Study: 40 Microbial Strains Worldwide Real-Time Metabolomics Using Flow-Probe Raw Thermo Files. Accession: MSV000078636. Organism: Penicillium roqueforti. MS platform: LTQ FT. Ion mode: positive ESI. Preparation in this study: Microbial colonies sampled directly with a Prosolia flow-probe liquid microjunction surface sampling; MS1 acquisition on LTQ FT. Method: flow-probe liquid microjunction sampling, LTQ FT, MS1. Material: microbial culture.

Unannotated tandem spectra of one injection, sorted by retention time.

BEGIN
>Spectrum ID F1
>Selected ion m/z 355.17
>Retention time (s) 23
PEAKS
266.99  0.964
267.98  0.166
268.93  0.061
270.05  0.012
284.89  1.000
285.86  0.166
338.97  0.076
339.98  0.018
END

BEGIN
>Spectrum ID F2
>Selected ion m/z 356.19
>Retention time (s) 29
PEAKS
266.95  1.000
267.98  0.236
268.96  0.191
269.90  0.013
284.86  0.938
285.86  0.242
286.86  0.144
338.96  0.079
340.00  0.025
341.01  0.018
END

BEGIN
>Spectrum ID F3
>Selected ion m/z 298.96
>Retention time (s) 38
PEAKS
209.00  0.018
209.97  0.019
227.00  0.027
227.95  0.039
243.08  0.015
280.18  0.015
281.00  1.000
282.09  0.267
282.97  0.237
298.72  0.016
END

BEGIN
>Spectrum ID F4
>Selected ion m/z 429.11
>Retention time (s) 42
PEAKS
340.97  1.000
341.96  0.215
342.96  0.014
358.46  0.616
358.97  0.229
359.70  0.122
END

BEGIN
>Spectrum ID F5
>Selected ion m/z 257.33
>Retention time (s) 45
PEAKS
88.79  0.714
102.81  1.000
116.86  0.673
131.00  0.303
144.95  0.298
159.08  0.318
172.97  0.490
187.04  0.521
201.06  0.458
215.16  0.267
END

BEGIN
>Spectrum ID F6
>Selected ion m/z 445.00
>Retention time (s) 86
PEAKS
311.36  0.421
326.89  0.472
328.92  0.825
376.80  0.955
386.00  0.433
386.90  0.598
398.96  0.455
408.01  0.431
426.31  1.000
427.19  0.754
END

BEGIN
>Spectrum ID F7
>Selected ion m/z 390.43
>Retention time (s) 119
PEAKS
192.99  0.659
193.98  0.066
198.05  0.069
204.97  0.083
264.75  0.033
320.11  0.035
322.13  1.000
323.09  0.184
334.13  0.275
335.13  0.054
END

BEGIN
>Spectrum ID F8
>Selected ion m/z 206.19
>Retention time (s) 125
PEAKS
80.70  0.328
85.85  0.102
105.01  0.016
121.91  0.236
146.78  1.000
147.79  0.032
162.03  0.015
177.01  0.014
187.04  0.015
189.05  0.024
END

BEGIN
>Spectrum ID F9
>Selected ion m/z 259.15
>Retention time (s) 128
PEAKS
103.91  0.034
146.95  0.052
154.84  1.000
174.98  0.052
198.77  0.420
199.87  0.174
200.76  0.159
222.80  0.058
240.10  0.042
240.99  0.087
END

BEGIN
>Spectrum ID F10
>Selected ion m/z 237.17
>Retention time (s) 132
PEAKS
132.99  1.000
146.88  0.044
166.93  0.021
176.79  0.153
190.87  0.094
194.10  0.033
208.04  0.023
209.03  0.021
218.11  0.023
218.90  0.192
END

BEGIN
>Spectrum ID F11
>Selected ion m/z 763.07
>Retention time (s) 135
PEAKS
447.04  0.295
636.56  0.332
644.66  0.320
645.79  0.266
646.83  0.968
648.07  0.460
694.50  0.624
703.26  1.000
704.45  0.406
735.21  0.474
END

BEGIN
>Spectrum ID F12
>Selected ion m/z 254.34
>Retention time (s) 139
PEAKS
194.06  0.940
195.04  1.000
196.02  0.122
196.78  0.710
212.10  0.074
220.18  0.057
235.16  0.070
236.10  0.082
237.09  0.988
238.06  0.117
END

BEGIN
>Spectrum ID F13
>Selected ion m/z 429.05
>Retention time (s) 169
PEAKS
340.95  1.000
341.95  0.147
342.95  0.013
358.00  0.088
358.66  0.762
359.66  0.107
411.21  0.011
END

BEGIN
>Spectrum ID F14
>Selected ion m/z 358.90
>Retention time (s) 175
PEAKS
267.90  0.281
268.95  0.716
269.95  1.000
271.05  0.348
285.89  0.301
286.86  0.601
287.89  0.969
288.91  0.285
341.04  0.956
342.10  0.167
END

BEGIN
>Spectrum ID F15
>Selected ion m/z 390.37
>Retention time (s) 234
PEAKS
164.98  0.027
193.03  0.692
194.02  0.053
198.08  0.061
204.95  0.064
320.12  0.028
322.19  1.000
323.12  0.145
334.11  0.260
335.10  0.048
END

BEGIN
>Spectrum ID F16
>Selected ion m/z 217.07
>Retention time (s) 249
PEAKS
80.69  1.000
90.72  0.138
98.71  0.026
148.79  0.102
156.95  0.014
158.85  0.042
172.00  0.019
198.08  0.013
199.02  0.035
200.09  0.014
END

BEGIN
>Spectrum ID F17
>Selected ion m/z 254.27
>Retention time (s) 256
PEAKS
80.71  0.054
138.75  0.044
194.05  0.707
195.01  0.691
196.11  0.076
196.75  1.000
212.02  0.052
235.07  0.044
237.06  0.642
238.05  0.059
END

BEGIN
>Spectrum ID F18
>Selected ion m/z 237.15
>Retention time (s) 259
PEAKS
132.86  1.000
146.84  0.047
167.01  0.038
176.82  0.166
190.89  0.102
194.05  0.044
208.01  0.044
209.04  0.035
218.88  0.219
222.10  0.032
END

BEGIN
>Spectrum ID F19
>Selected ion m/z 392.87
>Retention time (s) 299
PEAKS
267.01  0.501
268.15  0.390
281.11  0.212
323.22  0.435
324.16  1.000
325.21  0.359
335.37  0.176
336.21  0.185
356.93  0.286
375.27  0.445
END

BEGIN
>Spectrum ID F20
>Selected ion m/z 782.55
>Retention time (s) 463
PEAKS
548.62  0.106
550.61  0.078
664.44  0.679
666.48  1.000
714.67  0.099
722.43  0.247
724.37  0.462
726.51  0.184
728.43  0.336
736.81  0.077
END

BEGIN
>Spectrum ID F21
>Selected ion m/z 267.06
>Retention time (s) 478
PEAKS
149.87  0.086
198.74  1.000
202.93  0.494
205.98  0.146
206.92  0.272
208.01  0.063
208.83  0.651
248.16  0.103
249.14  0.251
251.09  0.080
END

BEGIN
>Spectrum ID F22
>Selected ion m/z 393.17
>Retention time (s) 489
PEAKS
216.92  0.320
256.82  0.511
264.89  0.320
266.78  1.000
268.19  0.225
324.14  0.525
324.88  0.883
336.18  0.236
356.93  0.244
375.28  0.243
END

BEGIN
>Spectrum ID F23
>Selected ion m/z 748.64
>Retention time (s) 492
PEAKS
496.41  0.146
622.63  0.203
630.75  0.611
631.80  0.202
632.72  1.000
680.59  0.430
690.68  0.401
701.86  0.146
712.67  0.329
730.46  0.362
END
